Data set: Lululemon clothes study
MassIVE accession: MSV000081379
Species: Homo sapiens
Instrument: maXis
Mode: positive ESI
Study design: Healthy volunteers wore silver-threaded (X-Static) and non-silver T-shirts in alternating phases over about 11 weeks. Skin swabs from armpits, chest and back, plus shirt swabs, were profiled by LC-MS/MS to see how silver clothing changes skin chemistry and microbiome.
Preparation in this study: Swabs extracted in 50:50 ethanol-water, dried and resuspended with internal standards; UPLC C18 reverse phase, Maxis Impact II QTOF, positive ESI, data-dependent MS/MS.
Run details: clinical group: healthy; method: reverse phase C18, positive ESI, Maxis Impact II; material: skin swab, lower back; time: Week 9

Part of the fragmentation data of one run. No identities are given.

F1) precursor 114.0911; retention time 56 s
```text
- 114.094 [100]
- 96.083 [21]
```

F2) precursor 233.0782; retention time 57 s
```text
- 233.078 [100]
- 217.109 [45]
- 217.079 [19]
- 216.045 [31]
- 213.919 [22]
- 203.065 [24]
- 199.114 [23]
- 197.015 [18]
- 193.082 [24]
- 188.117 [15]
- 172.944 [21]
- 155.067 [18]
- 152.059 [27]
- 150.968 [23]
- 143.070 [25]
- 121.038 [22]
- 99.045 [20]
- 86.098 [36]
```

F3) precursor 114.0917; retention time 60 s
```text
- 114.499 [9]
- 114.124 [6]
- 114.093 [100]
```

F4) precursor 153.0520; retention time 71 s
```text
- 153.054 [100]
- 135.949 [20]
- 135.104 [27]
- 134.987 [24]
- 125.041 [24]
- 117.092 [24]
```

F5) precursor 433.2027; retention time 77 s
```text
- 417.914 [16]
- 336.029 [26]
- 325.138 [20]
- 296.157 [22]
- 285.046 [25]
- 283.019 [26]
- 233.073 [23]
- 227.077 [24]
- 227.026 [27]
- 207.095 [18]
- 206.102 [63]
- 205.096 [100]
- 205.068 [29]
- 205.039 [14]
- 191.005 [25]
- 189.099 [26]
- 189.077 [25]
- 188.069 [47]
```

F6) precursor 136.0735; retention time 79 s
```text
- 136.075 [100]
- 105.066 [29]
```

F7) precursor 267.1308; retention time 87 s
```text
- 267.133 [100]
- 261.011 [8]
- 251.160 [15]
- 250.088 [19]
- 249.153 [29]
- 249.082 [19]
- 244.022 [16]
- 231.147 [15]
- 217.080 [12]
- 183.098 [16]
- 175.109 [14]
- 171.084 [23]
- 164.070 [16]
- 160.993 [16]
- 155.065 [16]
- 153.053 [14]
- 143.109 [21]
- 114.094 [22]
```

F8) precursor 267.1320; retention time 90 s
```text
- 267.134 [100]
- 265.135 [11]
- 251.101 [8]
- 240.112 [7]
- 224.124 [8]
- 209.034 [8]
- 206.119 [5]
- 193.066 [5]
- 169.014 [9]
- 167.109 [8]
- 165.130 [6]
- 161.059 [8]
- 157.095 [6]
- 137.077 [10]
- 99.079 [7]
```

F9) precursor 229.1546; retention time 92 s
```text
- 229.151 [100]
- 222.031 [22]
- 218.043 [29]
- 211.133 [21]
- 211.098 [18]
- 195.069 [20]
- 193.113 [28]
- 181.142 [25]
- 162.061 [18]
- 152.976 [33]
- 150.098 [27]
- 150.064 [18]
- 130.128 [18]
- 117.077 [19]
- 116.059 [32]
- 97.026 [27]
- 86.100 [27]
- 80.950 [19]
```

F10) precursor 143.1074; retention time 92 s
```text
- 143.109 [100]
- 126.098 [15]
- 125.098 [60]
- 124.974 [27]
- 97.067 [23]
- 83.087 [27]
```

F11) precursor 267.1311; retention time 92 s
```text
- 267.134 [100]
- 251.097 [8]
- 250.155 [8]
- 249.102 [10]
- 213.078 [4]
- 207.101 [9]
- 191.142 [9]
- 191.106 [7]
- 153.053 [9]
- 149.102 [14]
- 137.077 [10]
```

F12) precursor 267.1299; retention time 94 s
```text
- 267.134 [100]
- 265.119 [12]
- 264.105 [8]
- 262.786 [23]
- 249.123 [10]
- 227.128 [13]
- 212.149 [4]
- 211.080 [12]
- 180.093 [15]
- 163.143 [15]
- 148.119 [20]
- 115.075 [17]
- 109.065 [17]
- 99.046 [21]
```

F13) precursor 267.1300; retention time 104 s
```text
- 267.133 [100]
- 226.259 [23]
- 218.043 [24]
- 213.087 [30]
- 177.059 [16]
- 166.083 [21]
- 162.099 [18]
- 98.987 [20]
```

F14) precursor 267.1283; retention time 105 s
```text
- 267.130 [100]
- 251.183 [14]
- 231.159 [10]
- 222.153 [18]
- 211.150 [26]
- 203.014 [18]
- 190.982 [12]
- 136.079 [23]
- 97.065 [19]
```

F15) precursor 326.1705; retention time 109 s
```text
- 326.172 [100]
- 314.988 [25]
- 309.232 [28]
- 307.124 [21]
- 273.011 [22]
- 265.174 [27]
- 264.169 [27]
- 241.098 [25]
- 237.153 [25]
- 181.120 [25]
- 181.085 [28]
- 168.040 [25]
- 167.117 [22]
- 166.094 [25]
- 162.074 [23]
- 159.020 [20]
- 151.081 [22]
- 149.037 [22]
```

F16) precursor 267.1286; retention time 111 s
```text
- 249.160 [74]
- 224.131 [47]
- 213.017 [50]
- 211.086 [42]
- 209.115 [82]
- 207.100 [100]
- 205.108 [71]
- 203.068 [50]
- 201.089 [97]
- 172.980 [92]
- 159.075 [71]
- 151.076 [68]
- 123.044 [74]
- 99.080 [87]
```

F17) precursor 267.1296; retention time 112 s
```text
- 259.093 [65]
- 249.201 [59]
- 249.107 [51]
- 233.228 [27]
- 233.146 [65]
- 232.135 [59]
- 225.011 [27]
- 221.041 [62]
- 220.098 [46]
- 209.043 [43]
- 207.099 [100]
- 203.023 [54]
- 145.115 [68]
```

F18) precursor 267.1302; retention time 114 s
```text
- 267.129 [100]
- 250.148 [14]
- 249.031 [12]
- 213.102 [11]
- 209.086 [15]
- 209.011 [7]
- 207.092 [12]
- 185.971 [12]
- 127.075 [18]
- 117.070 [19]
- 112.991 [11]
```

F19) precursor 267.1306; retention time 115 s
```text
- 267.130 [100]
- 265.158 [10]
- 251.091 [9]
- 250.162 [11]
- 233.055 [7]
- 224.119 [14]
- 213.145 [7]
- 211.025 [9]
- 209.071 [10]
- 207.138 [9]
- 207.097 [12]
- 201.128 [10]
- 189.093 [10]
- 175.074 [13]
- 125.100 [7]
- 125.029 [10]
- 124.996 [7]
- 85.057 [12]
```

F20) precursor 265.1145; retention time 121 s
```text
- 263.132 [49]
- 263.064 [44]
- 257.094 [84]
- 249.145 [60]
- 249.063 [44]
- 247.234 [100]
- 246.099 [47]
- 237.061 [49]
- 236.090 [67]
- 223.092 [49]
- 207.083 [60]
- 193.072 [35]
- 136.074 [58]
- 134.095 [60]
- 127.075 [72]
- 125.098 [60]
```

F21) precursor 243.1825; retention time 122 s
```text
- 243.181 [98]
- 226.109 [31]
- 223.130 [34]
- 207.136 [53]
- 200.051 [34]
- 183.101 [35]
- 165.102 [52]
- 153.092 [58]
- 143.051 [34]
- 137.096 [36]
- 132.114 [49]
- 130.076 [32]
- 123.117 [35]
- 113.059 [33]
- 102.090 [100]
- 99.952 [28]
- 99.080 [40]
- 86.101 [62]
```

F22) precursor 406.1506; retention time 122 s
```text
- 362.016 [24]
- 311.157 [25]
- 304.092 [25]
- 303.206 [26]
- 303.088 [100]
- 291.089 [26]
- 246.117 [23]
- 239.116 [26]
- 239.064 [30]
- 237.119 [25]
- 236.105 [26]
- 223.097 [44]
- 159.082 [24]
- 148.058 [26]
- 144.101 [25]
- 125.094 [25]
- 107.086 [51]
- 104.071 [30]
```

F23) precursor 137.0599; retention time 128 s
```text
- 137.086 [25]
- 137.060 [100]
- 137.003 [20]
- 136.073 [39]
```

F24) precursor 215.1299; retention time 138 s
```text
- 199.101 [100]
- 199.073 [60]
- 198.146 [37]
- 197.124 [40]
- 194.224 [42]
- 192.972 [37]
- 184.072 [65]
- 179.070 [51]
- 177.008 [40]
- 175.116 [42]
- 171.063 [32]
- 157.088 [54]
- 155.111 [63]
- 111.081 [44]
- 85.045 [47]
```

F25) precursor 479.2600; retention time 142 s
```text
- 477.218 [11]
- 461.185 [10]
- 409.231 [12]
- 331.101 [12]
- 319.115 [12]
- 311.028 [11]
- 301.108 [10]
- 277.108 [12]
- 273.110 [19]
- 265.142 [12]
- 255.086 [10]
- 252.129 [20]
- 251.179 [17]
- 251.125 [100]
- 201.188 [13]
- 189.135 [12]
- 186.064 [10]
- 176.101 [10]
```

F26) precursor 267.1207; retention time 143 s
```text
- 267.120 [100]
- 251.126 [10]
- 250.177 [15]
- 231.168 [18]
- 231.138 [11]
- 222.111 [11]
- 209.078 [11]
- 203.054 [12]
- 189.045 [10]
- 187.114 [9]
- 187.086 [9]
- 185.128 [13]
- 181.082 [9]
- 165.089 [11]
- 149.095 [9]
- 139.052 [15]
- 123.044 [10]
- 102.090 [12]
```

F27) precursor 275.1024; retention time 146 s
```text
- 275.103 [67]
- 273.190 [12]
- 258.073 [17]
- 257.134 [16]
- 240.134 [13]
- 231.112 [31]
- 229.100 [23]
- 221.115 [12]
- 214.091 [12]
- 212.076 [12]
- 203.089 [28]
- 202.086 [100]
- 194.063 [14]
- 185.074 [14]
- 184.076 [34]
- 166.096 [16]
- 159.093 [87]
- 156.080 [19]
```

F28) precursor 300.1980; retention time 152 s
```text
- 300.202 [72]
- 245.116 [15]
- 231.080 [14]
- 229.083 [15]
- 219.136 [26]
- 216.124 [56]
- 202.110 [79]
- 193.140 [56]
- 184.097 [14]
- 176.090 [34]
- 129.068 [15]
- 123.117 [17]
- 115.040 [24]
- 103.095 [16]
- 103.073 [16]
- 102.092 [100]
- 97.065 [16]
- 81.070 [17]
```

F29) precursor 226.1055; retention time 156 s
```text
- 226.104 [100]
- 216.083 [29]
- 209.153 [57]
- 207.112 [14]
- 207.069 [14]
- 202.053 [15]
- 191.143 [20]
- 179.102 [15]
- 169.090 [14]
- 163.105 [15]
- 161.124 [14]
- 153.095 [13]
- 147.116 [13]
- 145.103 [13]
- 127.073 [42]
- 125.096 [20]
- 111.044 [13]
- 93.067 [13]
```

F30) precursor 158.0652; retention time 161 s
```text
- 158.061 [26]
- 146.064 [32]
- 145.021 [28]
- 141.958 [25]
- 141.093 [21]
- 139.113 [26]
- 139.083 [27]
- 135.049 [27]
- 126.950 [23]
- 113.097 [100]
- 97.997 [23]
- 95.084 [32]
- 95.051 [18]
```

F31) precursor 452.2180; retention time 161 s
```text
- 452.224 [66]
- 405.096 [28]
- 366.119 [39]
- 303.094 [26]
- 267.157 [100]
- 265.145 [25]
- 264.076 [25]
- 251.129 [25]
- 239.081 [40]
- 217.147 [26]
- 213.073 [32]
- 211.092 [28]
- 193.116 [25]
- 183.114 [28]
- 156.106 [29]
- 152.066 [37]
- 121.064 [25]
- 95.084 [25]
```

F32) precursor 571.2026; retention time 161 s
```text
- 493.517 [10]
- 394.223 [10]
- 343.215 [12]
- 337.125 [19]
- 337.101 [15]
- 327.179 [15]
- 325.187 [10]
- 325.153 [22]
- 324.140 [10]
- 319.119 [10]
- 267.124 [10]
- 249.141 [11]
- 217.147 [10]
- 199.056 [16]
- 182.055 [13]
- 181.050 [100]
- 172.936 [10]
- 167.076 [11]
```

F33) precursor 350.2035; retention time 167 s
```text
- 321.129 [85]
- 307.243 [79]
- 302.102 [79]
- 277.180 [79]
- 275.167 [91]
- 273.156 [100]
- 270.061 [94]
- 265.032 [79]
- 246.127 [97]
- 239.141 [97]
- 237.107 [88]
- 221.050 [85]
- 166.084 [85]
- 157.123 [79]
- 149.059 [85]
- 147.064 [85]
- 141.058 [79]
- 113.065 [94]
```

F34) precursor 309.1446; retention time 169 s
```text
- 309.146 [100]
- 307.151 [6]
- 307.112 [5]
- 293.153 [6]
- 289.176 [6]
- 288.117 [6]
- 275.154 [6]
- 237.101 [7]
- 228.126 [6]
- 201.095 [5]
- 195.139 [5]
- 181.045 [8]
- 176.101 [6]
- 169.134 [8]
- 140.057 [5]
- 139.053 [8]
- 111.037 [6]
- 99.083 [7]
```

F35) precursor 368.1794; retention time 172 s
```text
- 368.175 [19]
- 351.222 [18]
- 351.169 [14]
- 350.191 [15]
- 311.125 [15]
- 271.157 [13]
- 237.141 [36]
- 236.137 [100]
- 223.144 [12]
- 223.100 [16]
- 219.132 [12]
- 218.127 [39]
- 184.074 [13]
- 181.112 [13]
- 181.054 [18]
- 145.068 [14]
- 139.049 [13]
- 116.087 [14]
```

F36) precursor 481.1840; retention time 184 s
```text
- 433.161 [24]
- 401.148 [23]
- 343.200 [23]
- 307.155 [29]
- 297.113 [40]
- 285.150 [24]
- 285.113 [100]
- 277.092 [20]
- 269.083 [31]
- 266.089 [27]
- 239.070 [22]
- 185.092 [21]
- 180.103 [25]
- 179.073 [22]
- 176.085 [20]
- 156.086 [20]
- 139.047 [22]
- 137.063 [60]
```

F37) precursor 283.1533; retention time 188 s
```text
- 283.152 [100]
- 279.058 [35]
- 265.165 [20]
- 243.031 [20]
- 224.023 [21]
- 223.133 [28]
- 202.115 [31]
- 191.062 [25]
- 189.129 [22]
- 184.108 [20]
- 184.077 [23]
- 181.049 [20]
- 165.089 [32]
- 159.055 [19]
- 121.103 [20]
- 109.063 [21]
- 107.044 [22]
- 99.045 [36]
```

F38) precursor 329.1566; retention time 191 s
```text
- 329.158 [100]
- 327.182 [5]
- 313.145 [3]
- 311.118 [5]
- 295.154 [4]
- 267.175 [3]
- 253.080 [4]
- 211.077 [3]
- 208.096 [4]
- 197.060 [3]
- 195.208 [3]
- 167.083 [4]
- 162.137 [3]
- 155.067 [3]
- 142.083 [4]
- 125.092 [3]
- 113.059 [3]
- 99.047 [3]
```

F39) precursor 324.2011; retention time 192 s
```text
- 322.173 [29]
- 308.190 [29]
- 307.178 [60]
- 303.117 [25]
- 291.096 [34]
- 221.122 [24]
- 215.151 [32]
- 212.048 [29]
- 205.125 [25]
- 187.116 [26]
- 174.096 [26]
- 145.103 [27]
- 145.050 [24]
- 130.120 [29]
- 115.067 [24]
- 114.091 [28]
- 113.061 [100]
- 85.030 [32]
```

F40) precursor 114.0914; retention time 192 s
```text
- 114.091 [100]
- 113.086 [9]
```

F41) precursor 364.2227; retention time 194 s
```text
- 364.225 [44]
- 335.121 [39]
- 320.162 [35]
- 248.138 [100]
- 228.138 [35]
- 220.145 [41]
- 204.066 [36]
- 202.109 [51]
- 198.110 [58]
- 171.077 [39]
- 162.069 [54]
- 145.045 [34]
- 125.101 [35]
- 117.090 [49]
- 114.065 [35]
- 107.092 [40]
- 97.067 [36]
- 81.065 [35]
```

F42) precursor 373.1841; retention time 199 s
```text
- 373.185 [100]
- 371.244 [10]
- 358.255 [8]
- 355.175 [8]
- 341.092 [9]
- 339.106 [9]
- 297.089 [10]
- 296.173 [10]
- 293.192 [8]
- 267.063 [9]
- 245.137 [8]
- 228.113 [7]
- 221.094 [8]
- 203.034 [10]
- 190.009 [12]
- 183.095 [9]
- 131.048 [8]
- 125.096 [7]
```

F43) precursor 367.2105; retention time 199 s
```text
- 367.209 [100]
- 365.194 [17]
- 351.196 [11]
- 349.198 [20]
- 347.184 [12]
- 327.187 [10]
- 311.790 [11]
- 309.163 [10]
- 303.092 [10]
- 298.051 [10]
- 254.231 [11]
- 251.129 [16]
- 223.133 [10]
- 172.122 [10]
- 157.125 [9]
- 147.081 [9]
- 113.060 [10]
- 99.044 [10]
```

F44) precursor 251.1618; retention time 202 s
```text
- 251.162 [100]
- 249.170 [12]
- 243.059 [21]
- 238.101 [21]
- 235.185 [21]
- 234.154 [18]
- 233.143 [9]
- 233.109 [19]
- 211.126 [27]
- 211.089 [18]
- 208.136 [19]
- 195.144 [21]
- 192.143 [28]
- 191.109 [16]
- 185.041 [26]
- 165.079 [26]
- 139.043 [25]
- 137.091 [23]
```

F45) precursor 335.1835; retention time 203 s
```text
- 335.187 [100]
- 320.176 [19]
- 317.211 [18]
- 317.137 [22]
- 317.094 [19]
- 316.155 [24]
- 304.050 [27]
- 303.124 [22]
- 280.158 [23]
- 236.938 [24]
- 235.240 [18]
- 234.197 [18]
- 221.077 [28]
- 192.140 [19]
- 185.060 [26]
- 176.098 [20]
- 151.083 [30]
- 139.036 [20]
```

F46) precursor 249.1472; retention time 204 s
```text
- 249.148 [100]
- 240.106 [12]
- 232.174 [3]
- 231.095 [9]
- 228.087 [6]
- 216.086 [5]
- 193.944 [7]
- 193.086 [8]
- 191.104 [6]
- 187.152 [9]
- 182.084 [11]
- 177.075 [7]
- 173.059 [8]
- 168.112 [9]
- 119.087 [4]
- 113.059 [10]
- 111.081 [10]
- 97.061 [9]
```

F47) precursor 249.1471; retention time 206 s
```text
- 236.111 [100]
- 231.101 [66]
- 230.157 [76]
- 214.911 [61]
- 201.024 [74]
- 195.113 [61]
- 180.084 [87]
- 179.068 [55]
- 155.060 [84]
- 138.098 [47]
- 130.094 [71]
- 123.146 [53]
- 123.077 [71]
- 111.043 [79]
- 109.063 [82]
```

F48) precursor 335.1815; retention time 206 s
```text
- 335.184 [100]
- 333.063 [37]
- 326.126 [23]
- 294.165 [17]
- 243.077 [14]
- 236.105 [18]
- 223.130 [15]
- 218.111 [15]
- 193.118 [15]
- 187.059 [17]
- 171.066 [15]
- 168.073 [15]
- 167.070 [46]
- 167.039 [16]
- 137.060 [30]
- 135.082 [17]
- 127.068 [16]
- 114.062 [16]
```

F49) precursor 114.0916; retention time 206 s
```text
- 114.092 [100]
- 96.084 [12]
```

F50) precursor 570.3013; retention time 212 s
```text
- 568.310 [19]
- 567.316 [22]
- 537.303 [19]
- 484.235 [16]
- 401.209 [15]
- 348.110 [15]
- 331.126 [15]
- 327.091 [15]
- 327.044 [15]
- 294.155 [16]
- 253.968 [19]
- 227.131 [16]
- 224.158 [19]
- 209.074 [15]
- 184.072 [100]
- 183.886 [16]
- 163.105 [16]
- 127.039 [16]
```

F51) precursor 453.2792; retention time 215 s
```text
- 453.281 [100]
- 451.268 [87]
- 451.229 [78]
- 441.158 [29]
- 435.278 [23]
- 408.237 [23]
- 297.190 [33]
- 273.104 [27]
- 262.135 [29]
- 252.128 [23]
- 245.085 [40]
- 236.118 [23]
- 209.153 [23]
- 191.073 [29]
- 151.042 [25]
- 147.084 [28]
- 143.083 [24]
- 97.032 [25]
```

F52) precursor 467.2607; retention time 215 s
```text
- 467.264 [100]
- 465.249 [51]
- 464.252 [24]
- 437.258 [17]
- 420.243 [23]
- 407.228 [17]
- 361.157 [20]
- 351.177 [20]
- 326.113 [19]
- 303.024 [17]
- 299.150 [20]
- 260.092 [22]
- 235.101 [19]
- 233.059 [18]
- 222.144 [17]
- 196.125 [19]
- 151.071 [17]
- 123.045 [17]
```

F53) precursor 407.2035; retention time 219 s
```text
- 407.204 [100]
- 391.247 [20]
- 391.191 [19]
- 390.235 [24]
- 378.116 [17]
- 363.153 [17]
- 358.187 [16]
- 354.057 [16]
- 305.134 [16]
- 275.180 [19]
- 265.146 [15]
- 251.126 [26]
- 245.137 [24]
- 222.957 [16]
- 222.090 [16]
- 175.150 [16]
- 165.051 [15]
- 129.054 [15]
```

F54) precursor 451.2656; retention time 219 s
```text
- 451.270 [100]
- 449.246 [47]
- 434.225 [21]
- 433.233 [27]
- 407.250 [20]
- 393.176 [22]
- 376.155 [21]
- 370.200 [20]
- 335.193 [20]
- 335.157 [25]
- 227.131 [22]
- 190.004 [20]
- 169.097 [21]
- 161.030 [22]
- 139.045 [23]
- 125.127 [22]
- 110.120 [20]
- 95.084 [22]
```

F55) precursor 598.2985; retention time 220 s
```text
- 598.299 [100]
- 592.213 [20]
- 567.285 [19]
- 434.132 [22]
- 432.139 [22]
- 369.231 [26]
- 359.156 [29]
- 358.183 [22]
- 314.157 [19]
- 309.112 [20]
- 268.101 [19]
- 259.176 [21]
- 245.156 [19]
- 189.126 [20]
- 184.073 [94]
- 181.045 [22]
- 167.070 [38]
- 97.067 [25]
```

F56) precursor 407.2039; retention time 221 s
```text
- 407.202 [100]
- 316.155 [16]
- 305.183 [13]
- 300.063 [13]
- 289.078 [15]
- 284.088 [13]
- 252.117 [12]
- 251.125 [57]
- 249.112 [16]
- 247.088 [14]
- 245.137 [13]
- 233.111 [16]
- 227.158 [13]
- 227.122 [12]
- 223.145 [14]
- 209.152 [23]
- 208.030 [16]
- 203.142 [14]
```

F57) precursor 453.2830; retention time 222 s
```text
- 453.279 [100]
- 451.265 [99]
- 451.233 [52]
- 437.300 [19]
- 435.353 [22]
- 418.068 [19]
- 415.255 [20]
- 397.244 [22]
- 367.760 [18]
- 325.184 [18]
- 307.183 [17]
- 252.093 [21]
- 223.115 [19]
- 215.039 [17]
- 189.126 [20]
- 123.047 [22]
- 121.104 [20]
- 113.057 [19]
```

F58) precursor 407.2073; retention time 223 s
```text
- 407.205 [100]
- 405.194 [24]
- 391.251 [23]
- 327.227 [13]
- 295.150 [14]
- 289.169 [13]
- 277.252 [14]
- 260.136 [13]
- 251.125 [21]
- 245.121 [15]
- 239.076 [14]
- 235.130 [16]
- 227.125 [13]
- 200.096 [14]
- 193.129 [19]
- 189.091 [14]
- 155.072 [13]
- 135.086 [17]
```

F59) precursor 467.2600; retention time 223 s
```text
- 467.267 [100]
- 465.270 [47]
- 465.240 [39]
- 464.280 [25]
- 449.248 [24]
- 409.224 [32]
- 352.178 [28]
- 351.185 [24]
- 341.166 [25]
- 319.161 [31]
- 292.140 [27]
- 247.110 [26]
- 217.103 [27]
- 163.076 [24]
- 151.042 [27]
- 131.055 [27]
- 127.077 [26]
- 107.086 [24]
```

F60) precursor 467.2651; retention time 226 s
```text
- 467.262 [100]
- 465.252 [44]
- 465.147 [19]
- 450.257 [14]
- 431.269 [15]
- 431.223 [20]
- 408.223 [23]
- 405.155 [14]
- 398.040 [14]
- 384.200 [15]
- 376.209 [16]
- 263.077 [14]
- 253.140 [15]
- 233.081 [14]
- 225.085 [19]
- 187.138 [19]
- 145.102 [15]
- 138.091 [14]
```

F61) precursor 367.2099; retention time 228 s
```text
- 367.209 [100]
- 365.199 [61]
- 362.842 [35]
- 351.682 [28]
- 349.202 [42]
- 348.139 [26]
- 317.179 [25]
- 309.207 [25]
- 293.090 [32]
- 267.166 [26]
- 243.108 [32]
- 207.099 [56]
- 194.138 [25]
- 183.103 [24]
- 179.078 [25]
- 138.098 [26]
- 123.117 [25]
- 123.080 [31]
```

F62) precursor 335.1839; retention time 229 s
```text
- 335.184 [100]
- 333.180 [10]
- 318.322 [15]
- 299.178 [12]
- 277.142 [15]
- 235.188 [10]
- 231.046 [10]
- 219.067 [11]
- 217.150 [10]
- 197.138 [11]
- 197.082 [14]
- 193.110 [13]
- 176.071 [10]
- 157.100 [11]
- 141.088 [11]
- 137.054 [11]
- 125.089 [14]
- 110.059 [11]
```

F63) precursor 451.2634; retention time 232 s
```text
- 451.269 [100]
- 449.258 [86]
- 449.183 [23]
- 431.232 [56]
- 420.221 [28]
- 393.223 [26]
- 385.248 [23]
- 343.244 [24]
- 341.093 [27]
- 335.174 [27]
- 322.214 [23]
- 291.194 [23]
- 283.136 [23]
- 251.164 [79]
- 248.086 [27]
- 245.142 [33]
- 209.123 [23]
- 95.084 [23]
```

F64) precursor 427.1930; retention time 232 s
```text
- 427.196 [47]
- 425.247 [49]
- 425.213 [100]
- 363.123 [15]
- 349.229 [15]
- 319.005 [15]
- 309.172 [15]
- 284.155 [16]
- 249.170 [15]
- 248.024 [17]
- 231.065 [15]
- 225.111 [26]
- 218.155 [15]
- 209.080 [30]
- 133.071 [14]
- 126.067 [16]
- 125.063 [26]
- 123.049 [15]
```

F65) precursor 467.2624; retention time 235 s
```text
- 467.262 [100]
- 465.328 [20]
- 465.250 [47]
- 465.197 [22]
- 449.269 [19]
- 449.235 [19]
- 433.663 [20]
- 417.262 [21]
- 409.218 [19]
- 323.140 [39]
- 259.077 [23]
- 247.121 [26]
- 245.140 [19]
- 239.119 [23]
- 223.133 [19]
- 180.103 [20]
- 171.079 [19]
- 147.139 [19]
```

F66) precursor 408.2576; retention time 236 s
```text
- 389.213 [26]
- 374.219 [32]
- 373.228 [100]
- 355.199 [35]
- 274.075 [26]
- 255.079 [24]
- 237.097 [26]
- 227.129 [23]
- 217.146 [22]
- 192.035 [22]
- 171.115 [23]
- 169.089 [44]
- 151.144 [23]
- 149.131 [26]
- 109.096 [23]
- 99.043 [22]
- 95.047 [25]
- 93.067 [22]
```

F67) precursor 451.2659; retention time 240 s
```text
- 451.265 [100]
- 449.251 [42]
- 449.217 [28]
- 433.252 [19]
- 431.260 [22]
- 377.195 [27]
- 336.190 [19]
- 335.180 [26]
- 277.144 [17]
- 245.142 [23]
- 223.133 [14]
- 183.036 [16]
- 177.122 [16]
- 171.105 [14]
- 169.126 [20]
- 163.075 [15]
- 111.082 [15]
- 111.062 [21]
```

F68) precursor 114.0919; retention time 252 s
```text
- 114.092 [100]
```

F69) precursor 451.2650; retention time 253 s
```text
- 449.254 [100]
- 441.270 [30]
- 435.236 [30]
- 433.268 [37]
- 431.290 [35]
- 430.171 [30]
- 415.207 [33]
- 414.222 [32]
- 328.176 [33]
- 282.129 [35]
- 254.190 [30]
- 250.152 [30]
- 243.053 [32]
- 234.096 [35]
- 233.075 [30]
- 183.098 [38]
- 162.056 [31]
- 131.096 [38]
```

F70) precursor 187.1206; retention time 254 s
```text
- 187.121 [100]
- 169.090 [16]
- 131.080 [9]
- 106.036 [14]
- 101.938 [9]
```

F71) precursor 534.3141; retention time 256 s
```text
- 534.315 [98]
- 515.263 [68]
- 483.149 [70]
- 472.229 [68]
- 461.285 [80]
- 445.249 [72]
- 427.067 [68]
- 420.242 [72]
- 397.219 [68]
- 369.224 [64]
- 337.191 [70]
- 311.204 [70]
- 284.193 [64]
- 267.156 [100]
- 241.098 [68]
- 175.080 [64]
- 153.097 [66]
- 97.067 [74]
```

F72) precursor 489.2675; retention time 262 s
```text
- 489.263 [20]
- 487.174 [26]
- 471.253 [52]
- 335.185 [18]
- 283.155 [22]
- 278.079 [21]
- 249.173 [21]
- 245.136 [48]
- 227.130 [100]
- 211.080 [25]
- 189.114 [20]
- 183.069 [23]
- 151.079 [19]
- 148.122 [20]
- 127.116 [19]
- 125.097 [31]
- 108.057 [26]
- 95.082 [20]
```

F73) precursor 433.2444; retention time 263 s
```text
- 433.247 [100]
- 431.257 [85]
- 413.217 [46]
- 379.264 [45]
- 277.173 [45]
- 259.161 [43]
- 245.138 [70]
- 241.119 [58]
- 239.158 [43]
- 227.128 [48]
- 186.080 [48]
- 177.056 [48]
- 171.105 [45]
- 170.117 [45]
- 155.087 [63]
- 133.060 [48]
- 131.071 [48]
- 102.094 [58]
```

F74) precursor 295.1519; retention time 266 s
```text
- 295.148 [100]
- 279.162 [21]
- 261.049 [16]
- 259.151 [20]
- 249.185 [34]
- 223.145 [29]
- 223.124 [15]
- 215.176 [15]
- 197.132 [15]
- 173.151 [21]
- 168.076 [21]
- 164.082 [23]
- 159.091 [21]
- 157.110 [20]
- 125.096 [19]
- 115.109 [32]
- 107.084 [22]
- 101.057 [28]
```
